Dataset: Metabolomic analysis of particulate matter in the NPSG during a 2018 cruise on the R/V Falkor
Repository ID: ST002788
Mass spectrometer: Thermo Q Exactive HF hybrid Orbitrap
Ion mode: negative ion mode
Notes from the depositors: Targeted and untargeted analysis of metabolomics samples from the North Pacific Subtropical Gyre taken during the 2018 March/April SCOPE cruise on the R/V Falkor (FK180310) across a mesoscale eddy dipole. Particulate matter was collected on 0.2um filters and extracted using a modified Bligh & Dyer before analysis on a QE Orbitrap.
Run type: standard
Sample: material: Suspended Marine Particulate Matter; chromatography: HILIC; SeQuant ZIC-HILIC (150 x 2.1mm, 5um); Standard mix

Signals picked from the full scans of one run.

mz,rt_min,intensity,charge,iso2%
163.062,9.66,3.0e5,-,-
150.066,9.66,3.0e5,-,-
122.035,9.66,2.8e5,-,-
61.017,9.66,2.5e5,-,-
95.024,9.66,2.3e5,-,-
110.035,9.66,2.3e5,-,-
108.019,9.66,2.1e5,-,-
107.024,9.66,2.1e5,-,-
125.035,9.66,2.0e5,-,-
93.008,9.66,1.8e5,-,-
99.019,9.66,1.7e5,-,-
161.046,9.66,1.5e5,-,-
96.056,9.66,1.4e5,-,-
137.035,9.66,1.1e5,-,-
97.040,9.66,1.1e5,-,-
171.138,9.66,9.6e4,-,-
113.034,9.66,9.5e4,-,-
133.059,9.66,8.0e4,-,-
120.056,9.68,3.2e5,-,-
133.051,9.68,2.7e5,-,-
149.046,9.68,1.3e5,-,-
89.023,9.68,1.1e5,-,-
136.957,9.68,8.6e4,-,-
60.978,9.72,1.2e5,-,-
277.130,9.74,1.4e5,-,-
227.338,9.75,1.5e5,-,-
74.024,9.75,1.4e5,-,-
311.398,9.75,1.1e5,-,-
158.963,9.75,8.6e4,-,-
60.869,9.77,4.1e5,-,-
61.005,9.77,1.5e5,-,-
75.008,9.77,1.2e5,-,-
107.933,9.77,1.2e5,-,-
134.984,9.77,1.1e5,-,-
88.039,9.77,9.8e4,-,-
208.949,9.77,8.0e4,-,-
227.045,9.78,2.8e5,-,-
477.067,9.78,1.7e5,-,-
213.149,9.78,1.3e5,-,-
310.898,9.78,1.0e5,-,-
157.015,9.78,9.5e4,-,-
311.897,9.80,1.5e5,-,-
117.091,9.80,1.0e5,-,-
346.872,9.80,7.7e4,-,-
131.035,9.81,4.2e5,-,-
105.045,9.81,4.1e5,-,-
171.067,9.81,4.1e5,-,-
162.066,9.81,2.1e5,-,-
185.082,9.81,1.6e5,-,-
177.077,9.81,1.3e5,-,-
60.957,9.83,2.1e5,-,-
60.980,9.83,1.7e5,-,-
117.003,9.83,1.1e5,-,-
114.973,9.83,1.1e5,-,-
194.969,9.83,1.0e5,-,-
213.073,9.83,9.8e4,-,-
337.086,9.83,9.5e4,-,-
384.020,9.84,2.9e5,-,-
61.027,9.84,2.9e5,-,-
279.095,9.84,2.8e5,-,-
136.957,9.84,9.6e4,-,-
198.956,9.84,9.2e4,-,-
61.002,9.86,3.4e5,-,-
201.077,9.92,1.6e5,-,-
76.997,9.92,1.4e5,-,-
61.009,9.92,1.3e5,-,-
243.036,9.93,3.7e5,-,-
60.957,9.93,2.5e5,-,-
227.336,9.93,1.8e5,-,-
301.027,9.95,1.4e5,-,-
73.028,9.96,4.4e5,-,-
60.974,9.98,1.6e5,-,-
61.998,9.98,1.6e5,-,-
110.035,9.98,1.4e5,-,-
99.019,9.98,8.9e4,-,-
99.008,10.01,1.3e5,-,-
237.124,10.02,8.0e4,-,-
217.071,10.04,1.3e5,-,-
213.073,10.04,1.0e5,-,-
310.898,10.05,1.2e5,-,-
108.019,10.07,1.6e5,-,-
177.077,10.07,1.0e5,-,-
189.076,10.08,2.7e5,-,-
208.949,10.08,8.4e4,-,-
115.039,10.10,2.0e5,-,-
60.973,10.13,1.2e5,-,-
61.036,10.15,2.3e5,-,-
157.015,10.15,9.4e4,-,-
348.870,10.15,8.7e4,-,-
60.957,10.16,1.9e5,-,-
100.039,10.16,9.3e4,-,-
300.924,10.16,7.9e4,-,-
263.114,10.18,1.1e5,-,-
158.963,10.18,8.6e4,-,-
162.066,10.19,2.0e5,-,-
135.970,10.19,1.5e5,-,-
75.008,10.19,1.3e5,-,-
115.003,10.22,2.2e5,-,-
255.923,10.22,9.1e4,-,-
117.003,10.22,8.0e4,-,-
